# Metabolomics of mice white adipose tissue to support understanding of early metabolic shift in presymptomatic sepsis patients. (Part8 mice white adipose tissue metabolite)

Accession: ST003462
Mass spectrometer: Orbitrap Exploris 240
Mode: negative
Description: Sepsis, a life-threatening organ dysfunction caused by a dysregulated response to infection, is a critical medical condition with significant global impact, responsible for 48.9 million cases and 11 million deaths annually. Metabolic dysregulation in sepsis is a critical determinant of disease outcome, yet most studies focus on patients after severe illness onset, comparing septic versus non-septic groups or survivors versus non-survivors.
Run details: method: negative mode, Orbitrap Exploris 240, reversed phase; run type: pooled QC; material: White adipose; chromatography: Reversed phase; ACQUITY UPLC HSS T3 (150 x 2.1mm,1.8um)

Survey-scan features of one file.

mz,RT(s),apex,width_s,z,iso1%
197.890,130,4.5e4,5,-,-
189.858,130,4.3e4,4,-,-
170.833,131,6.3e4,16,-,-
183.848,131,5.5e4,6,-,-
153.900,131,4.1e4,4,-,-
228.960,131,3.4e4,11,-,-
185.845,131,3.4e4,6,-,-
217.119,133,7.2e4,4,-,-
259.816,133,3.3e4,28,-,-
133.907,137,8.0e4,11,-,-
191.020,138,4.7e4,8,-,-
220.909,140,5.5e4,16,-,-
292.966,140,1.0e5,3,-,-
148.044,140,7.7e4,4,-,-
293.974,140,5.5e4,5,-,-
203.844,140,3.4e4,16,-,-
179.842,141,4.1e4,16,-,-
144.923,142,1.3e5,15,-,-
173.926,142,1.2e5,14,-,-
133.907,142,1.1e5,7,-,-
85.947,142,7.2e4,8,-,-
119.908,142,6.9e4,8,-,-
283.856,142,5.5e4,9,-,-
115.921,142,4.2e4,7,-,-
126.874,142,3.9e4,16,-,-
163.897,142,3.8e4,8,-,-
285.853,142,3.7e4,14,-,-
173.876,142,3.6e4,8,-,-
101.934,142,3.6e4,6,-,-
99.926,142,3.4e4,6,-,-
177.845,142,3.2e4,16,-,-
123.878,144,8.9e4,16,-,-
102.934,144,7.9e4,21,-,-
147.030,146,4.4e4,5,-,-
344.866,147,7.6e4,12,1,16
258.916,147,3.3e4,16,-,-
126.881,148,1.5e5,8,-,-
326.830,148,8.6e4,9,-,-
189.858,148,5.0e4,7,-,-
334.838,148,4.5e4,12,-,-
153.900,148,4.4e4,6,-,-
248.887,148,3.9e4,6,-,-
359.996,148,1.2e5,4,1,16
256.955,148,1.1e5,12,-,-
128.878,148,9.5e4,6,-,-
164.836,148,9.4e4,6,-,-
339.838,148,5.7e4,6,-,-
185.845,148,4.7e4,5,-,-
505.926,148,3.8e4,4,-,-
238.858,148,3.4e4,7,-,-
187.861,149,7.6e4,7,-,-
358.988,149,7.4e4,5,-,-
183.848,149,6.4e4,7,-,-
210.950,149,3.5e4,39,-,-
257.819,150,8.8e4,19,-,-
267.848,150,4.4e4,73,-,-
168.836,150,4.2e4,33,-,-
221.842,150,1.4e5,111,-,-
255.822,151,9.1e4,33,-,-
265.851,151,5.8e4,110,-,-
275.880,151,5.0e4,111,-,-
195.811,152,9.8e4,18,-,-
199.805,152,5.6e4,11,-,-
179.842,152,3.9e4,42,-,-
203.844,152,3.8e4,26,-,-
197.808,153,1.2e5,11,-,-
293.885,153,1.1e5,91,-,-
165.844,153,8.8e4,38,-,-
228.846,153,7.1e4,46,-,-
230.843,153,4.9e4,76,-,-
315.864,153,4.3e4,84,-,-
216.872,153,3.8e4,25,-,-
159.860,155,3.5e4,75,-,-
283.856,156,6.8e4,34,-,-
119.908,157,1.2e5,4,-,-
85.947,157,1.1e5,4,-,-
115.921,157,6.5e4,3,-,-
101.934,157,5.9e4,3,-,-
134.895,157,5.5e4,4,-,-
163.897,157,4.9e4,4,-,-
99.926,157,4.6e4,3,-,-
117.929,157,3.6e4,54,-,-
121.904,157,3.5e4,6,-,-
171.947,157,3.4e4,9,-,-
128.035,157,1.9e5,3,-,-
254.897,157,9.6e4,4,-,-
272.958,157,9.2e4,5,-,-
288.877,157,6.0e4,5,-,-
218.939,157,5.1e4,4,-,-
262.929,158,1.7e5,5,-,-
252.900,158,1.4e5,4,-,-
290.874,158,6.0e4,4,-,-
228.968,158,5.5e4,5,-,-
264.926,158,5.1e4,5,-,-
298.906,158,3.7e4,5,-,-
227.960,158,3.2e4,4,-,-
144.923,162,1.9e5,3,-,-
173.926,162,1.7e5,3,-,-
123.902,162,1.6e5,34,-,-
119.908,162,1.5e5,3,-,-
85.947,162,1.1e5,3,-,-
133.907,162,9.2e4,15,-,-
101.934,162,8.9e4,5,-,-
163.897,162,6.6e4,5,-,-
115.921,162,5.9e4,7,-,-
99.926,162,4.3e4,2,-,-
151.897,162,3.8e4,65,-,-
255.861,162,3.5e4,23,-,-
258.182,163,4.4e4,5,-,-
133.907,164,9.3e4,4,-,-
210.884,166,3.4e4,19,-,-
145.941,168,5.5e4,49,-,-
117.936,168,3.4e4,39,-,-
303.913,170,7.3e4,90,-,-
157.863,170,6.0e4,80,-,-
257.857,170,3.4e4,40,-,-
102.934,171,8.0e4,14,-,-
223.902,172,1.2e5,110,-,-
287.926,172,9.1e4,5,-,-
119.907,172,8.2e4,6,-,-
101.934,172,5.8e4,3,-,-
309.856,172,5.6e4,91,-,-
289.923,172,5.0e4,5,-,-
115.921,172,4.4e4,5,-,-
216.870,172,4.2e4,63,-,-
297.955,172,4.2e4,5,-,-
130.936,172,3.6e4,4,-,-
99.926,172,3.4e4,3,-,-
199.899,174,1.8e5,110,-,-
322.045,174,6.0e4,4,-,-
125.899,175,5.2e4,49,-,-
240.872,175,4.3e4,91,-,-
148.919,175,5.0e4,162,-,-
133.907,178,1.0e5,20,-,-
119.908,181,8.1e4,6,-,-
163.897,181,4.2e4,4,-,-
134.895,181,4.2e4,4,-,-
217.871,181,3.4e4,55,-,-
218.868,181,3.3e4,38,-,-
245.114,182,6.4e4,5,-,-
187.109,185,8.2e4,5,-,-
455.758,185,3.5e4,109,-,-
102.934,187,7.4e4,17,-,-
133.907,189,9.4e4,4,-,-
173.876,192,3.6e4,65,-,-
133.907,193,8.7e4,6,-,-
453.786,194,7.4e4,99,-,-
104.929,196,3.7e4,141,-,-
554.720,196,3.5e4,20,-,-
248.904,197,8.3e4,91,-,-
461.795,197,4.2e4,110,-,-
482.791,197,4.0e4,40,-,-
102.934,198,8.2e4,11,-,-
466.792,198,4.0e4,91,-,-
133.907,198,8.7e4,3,-,-
496.790,198,5.7e4,88,1,29
463.794,198,5.4e4,79,-,-
242.078,200,1.6e5,5,1,10
387.001,200,3.5e4,5,-,-
366.943,200,3.4e4,5,-,-
133.907,203,1.0e5,11,-,-
173.987,204,3.5e4,7,-,-
123.878,205,1.1e5,89,-,-
123.902,205,1.5e5,22,-,-
119.908,205,3.7e4,6,-,-
657.717,210,3.2e4,82,-,-
352.854,211,7.7e4,89,-,-
119.908,211,5.4e4,5,-,-
173.093,213,4.3e4,5,-,-
195.907,214,3.5e4,57,-,-
455.787,219,3.6e4,89,-,-
656.715,219,1.1e5,84,-,-
498.785,219,5.4e4,90,1,20
145.941,219,4.9e4,21,-,-
611.718,220,4.4e4,83,-,-
133.907,221,1.0e5,14,-,-
252.916,221,7.5e4,90,-,-
219.863,222,2.0e5,89,-,-
153.913,222,1.6e5,91,-,-
129.867,222,1.6e5,91,-,-
189.871,222,1.4e5,91,-,-
173.926,222,1.4e5,3,-,-
238.875,222,1.3e5,91,-,-
213.873,222,1.2e5,90,-,-
119.908,222,1.1e5,3,-,-
143.884,222,1.0e5,81,-,-
85.947,222,8.9e4,3,-,-
148.879,222,8.6e4,91,-,-
265.890,222,8.2e4,89,-,-
275.919,222,6.8e4,90,-,-
242.887,222,6.6e4,76,-,-
169.907,222,6.3e4,92,-,-
145.881,222,6.0e4,80,-,-
210.879,222,5.4e4,38,-,-
155.910,222,5.3e4,109,-,-
101.934,222,5.2e4,2,-,-
134.895,222,5.0e4,5,-,-
171.879,222,4.9e4,75,-,-
163.897,222,4.8e4,2,-,-
285.853,222,4.7e4,7,-,-
